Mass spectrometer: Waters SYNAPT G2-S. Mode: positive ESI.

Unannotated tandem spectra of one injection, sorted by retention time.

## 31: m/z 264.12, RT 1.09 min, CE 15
top	110.073, 114.069, 126.068, 132.079, 144.078, 245.123, 264.116
high	72.057, 96.058, 122.074, 123.068, 125.085, 137.084, 150.068, 156.077, 167.094, 185.105, 246.106

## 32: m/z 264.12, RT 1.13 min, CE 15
top	114.068, 132.079, 144.079, 246.106
high	72.057, 84.058, 85.042, 96.058, 110.073, 126.069, 138.069, 150.068, 156.078, 168.078, 174.088, 210.086, 228.096, 264.116

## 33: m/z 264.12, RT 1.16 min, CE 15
top	114.068, 132.079, 144.079, 210.087, 228.097, 246.106
high	72.057, 84.058, 85.041, 96.058, 110.073, 122.074, 126.068, 138.068, 150.068, 156.078, 174.089, 186.087

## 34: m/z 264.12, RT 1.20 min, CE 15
top	114.068, 132.079, 144.078, 210.087, 228.097, 246.106
high	72.057, 84.058, 85.041, 110.074, 126.068, 138.068, 156.078, 174.088, 264.116
mid	96.057, 108.058, 186.088

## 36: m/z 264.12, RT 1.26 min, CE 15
top	132.090
high	90.068
mid	167.094
low	133.093, 185.104

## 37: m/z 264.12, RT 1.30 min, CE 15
top	132.090
high	90.068
mid	138.091, 167.094, 185.104
low	123.069, 133.093, 137.084

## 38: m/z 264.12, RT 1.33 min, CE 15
top	132.090
high	90.068, 167.094
mid	123.068, 133.093, 137.084, 138.092, 139.099, 151.100, 168.097, 185.104, 245.123
low	109.089, 163.099, 181.109, 197.104, 209.103, 227.112

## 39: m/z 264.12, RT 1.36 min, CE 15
top	132.090, 167.094
high	90.068, 138.092, 185.104
mid	109.090, 123.069, 133.092, 137.084, 139.099, 149.084, 151.099, 165.078, 168.098, 181.109, 197.103, 227.112, 245.122

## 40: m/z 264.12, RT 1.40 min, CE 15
top	132.090, 167.094
high	90.068, 123.068, 137.084, 138.091, 168.097, 185.104
mid	109.089, 139.099, 151.099, 165.078, 181.109, 186.107, 197.103, 209.103, 227.112, 245.122

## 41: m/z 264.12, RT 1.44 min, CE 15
top	132.090, 167.094
high	90.068, 123.069, 137.084, 138.092, 185.104, 245.122
mid	109.089, 139.099, 151.100, 163.099, 165.078, 168.098, 181.109, 197.103, 209.103, 227.113

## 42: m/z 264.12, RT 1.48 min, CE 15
top	132.090
high	90.068, 167.094
mid	123.068, 133.092, 137.084, 138.091, 139.098, 144.079, 151.100, 168.097, 181.108, 185.104, 189.088, 197.103, 228.097, 245.122, 246.107

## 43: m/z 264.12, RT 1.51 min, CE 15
top	132.090
high	90.068, 167.094
mid	114.068, 123.069, 133.091, 137.084, 138.092, 144.079, 151.099, 168.097, 185.103, 197.103, 208.081, 210.087, 245.123, 246.107, 250.127

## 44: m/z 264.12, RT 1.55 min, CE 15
top	132.090
high	90.068, 167.094
mid	96.058, 109.090, 114.068, 123.069, 133.092, 137.084, 138.092, 139.099, 168.097, 185.104, 208.081, 210.087, 245.123, 246.106, 250.128

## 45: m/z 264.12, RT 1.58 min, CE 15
top	132.090
high	90.068, 167.094
mid	114.068, 123.069, 132.079, 137.084, 138.092, 139.098, 144.079, 168.096, 185.105, 197.104, 208.080, 210.087, 228.097, 245.124, 246.106

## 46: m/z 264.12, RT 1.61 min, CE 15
top	132.090
high	90.068, 167.094
mid	109.089, 114.068, 123.068, 137.084, 138.091, 139.099, 151.099, 156.079, 168.097, 181.108, 185.104, 210.087, 228.098, 245.122, 246.107

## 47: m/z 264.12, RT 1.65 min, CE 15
top	132.090
high	90.068, 132.080, 167.094
mid	114.068, 123.068, 133.090, 137.084, 138.091, 144.079, 145.089, 149.084, 185.104, 209.103, 210.087, 228.097, 246.107, 250.126

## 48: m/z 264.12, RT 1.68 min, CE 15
top	83.023, 132.090, 134.085, 147.067, 147.092, 148.100, 160.099, 190.110, 207.085, 250.128
high	90.068, 107.074, 133.089, 146.084, 164.094, 167.094, 176.094, 208.120

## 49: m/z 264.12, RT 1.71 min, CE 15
top	83.023, 132.090, 134.084, 147.066, 176.095, 207.085
high	90.068, 146.084, 147.092, 148.100, 160.099, 167.094, 250.127
mid	123.068, 133.077, 190.109, 206.103, 208.120

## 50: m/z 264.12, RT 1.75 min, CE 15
top	132.090, 134.085, 176.094
high	83.023, 147.066, 207.084
mid	90.068, 123.069, 132.079, 133.076, 135.069, 137.084, 138.091, 146.084, 160.100, 167.095, 206.104, 250.127

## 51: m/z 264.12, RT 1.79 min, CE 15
top	134.085, 176.094
high	132.090, 203.104
mid	90.068, 132.079, 133.077, 135.068, 135.088, 146.084, 158.083, 167.094, 174.102, 177.097, 185.105, 206.104, 249.107, 250.127

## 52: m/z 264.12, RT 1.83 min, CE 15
top	134.084, 176.094
high	132.090, 203.104
mid	90.068, 119.074, 133.077, 135.088, 138.092, 146.084, 147.091, 158.085, 167.093, 174.102, 206.104, 220.119, 249.108, 250.127

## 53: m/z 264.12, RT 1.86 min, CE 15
top	132.090, 134.084, 176.093
high	90.068, 167.094, 203.103, 220.119
mid	123.068, 132.080, 133.091, 135.069, 138.091, 158.084, 160.100, 185.104, 206.104, 246.107, 250.128

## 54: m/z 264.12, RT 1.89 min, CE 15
top	132.090
high	90.069, 134.084, 167.094
mid	132.079, 133.091, 135.068, 137.084, 138.090, 160.100, 176.094, 189.102, 206.102, 207.086, 208.120, 218.104, 220.119, 250.127

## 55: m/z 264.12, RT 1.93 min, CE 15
top	132.090, 134.085
high	90.068, 123.069, 132.079, 160.100, 167.094, 207.085, 220.119, 250.127
mid	95.074, 135.068, 137.084, 138.091, 176.094, 185.105, 189.101, 190.108

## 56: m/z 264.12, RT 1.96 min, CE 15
top	132.090, 134.085
high	90.068, 95.074, 107.074, 123.068, 125.084, 137.084, 167.094, 185.105, 207.085, 220.118, 250.127
mid	132.079, 133.092, 135.069, 138.091, 143.095

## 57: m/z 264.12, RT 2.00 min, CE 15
top	132.090
high	90.069, 134.084, 146.084, 167.094, 208.118
mid	95.075, 107.074, 123.069, 125.085, 135.069, 138.091, 153.078, 160.100, 177.077, 207.085, 220.119, 250.127

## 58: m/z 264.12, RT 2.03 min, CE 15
top	132.090
high	90.068, 134.085, 167.094, 177.078, 208.120
mid	132.080, 135.068, 137.085, 146.083, 148.077, 160.099, 174.090, 185.104, 187.109, 190.110, 207.087, 250.128

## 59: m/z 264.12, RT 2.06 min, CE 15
top	132.090
high	90.068, 134.085, 135.069, 148.075, 167.093, 177.078
mid	72.057, 110.073, 114.068, 132.079, 146.085, 160.099, 176.094, 185.102, 190.107, 207.087, 246.107

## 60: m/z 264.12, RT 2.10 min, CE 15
top	132.089, 134.084
high	90.068, 135.068, 137.084, 167.093, 177.078, 246.105, 249.132
mid	123.069, 138.091, 139.099, 148.074, 160.100, 176.094, 185.105, 207.086, 250.126

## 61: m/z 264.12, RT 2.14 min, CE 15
top	132.090, 167.094
high	90.068, 107.074, 132.079, 134.084, 135.068, 145.089, 159.105, 176.095, 185.104, 201.113, 249.133, 264.123
mid	80.062, 131.074, 158.097, 206.102
